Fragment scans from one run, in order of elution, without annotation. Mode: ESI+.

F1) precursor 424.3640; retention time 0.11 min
88.1128	1.00,
90.9775	0.11,
220.9346	0.05,
288.9238	0.02

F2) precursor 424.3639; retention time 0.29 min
88.1128	1.00,
90.9772	0.11,
220.9351	0.03,
288.9219	0.05

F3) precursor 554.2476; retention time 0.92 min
59.0613	1.00,
88.1128	0.49,
89.1160	0.14

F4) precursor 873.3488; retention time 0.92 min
409.1757	0.11,
487.1629	1.00,
488.1662	0.12

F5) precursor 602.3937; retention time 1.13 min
59.0613	0.02,
60.0816	0.03,
86.0971	0.13,
104.1075	0.02,
125.0001	0.07,
184.0735	1.00,
185.0771	0.03,
544.3405	0.21,
545.3442	0.04

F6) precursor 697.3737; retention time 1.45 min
59.0613	1.00,
83.0499	0.03,
163.1122	0.03,
181.0263	0.06,
219.1750	0.04,
313.1218	0.03,
369.1829	0.05,
597.2374	0.03,
653.2990	0.15,
697.3740	0.18

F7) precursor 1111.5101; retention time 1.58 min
86.0960	0.10,
104.1064	0.18,
498.1508	0.09,
557.1639	0.63,
558.1680	0.12,
616.1771	1.00,
617.1796	0.25,
1111.5105	0.56

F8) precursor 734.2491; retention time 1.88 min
498.1519	0.10,
499.1536	0.03,
557.1646	0.15,
558.1661	0.03,
571.1795	0.12,
572.1826	0.03,
630.1929	1.00,
631.1960	0.28

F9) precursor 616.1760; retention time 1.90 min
59.0611	0.01,
89.0603	0.02,
483.1266	0.01,
497.1444	0.01,
498.1506	0.26,
499.1524	0.04,
557.1644	0.44,
558.1666	0.10,
616.1775	1.00

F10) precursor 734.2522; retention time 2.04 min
498.1514	0.08,
499.1549	0.02,
557.1651	0.13,
558.1648	0.04,
571.1808	0.14,
572.1812	0.04,
630.1932	1.00,
631.1959	0.28

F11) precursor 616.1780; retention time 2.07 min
59.0612	0.02,
497.1449	0.04,
498.1507	0.34,
499.1538	0.08,
557.1642	0.50,
558.1667	0.12,
616.1777	1.00

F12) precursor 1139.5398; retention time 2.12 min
86.0959	0.09,
104.1062	0.21,
498.1499	0.10,
546.3534	0.03,
557.1642	0.55,
558.1672	0.15,
616.1772	1.00,
617.1798	0.26,
1139.5428	0.49

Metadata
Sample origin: Homo sapiens
Sample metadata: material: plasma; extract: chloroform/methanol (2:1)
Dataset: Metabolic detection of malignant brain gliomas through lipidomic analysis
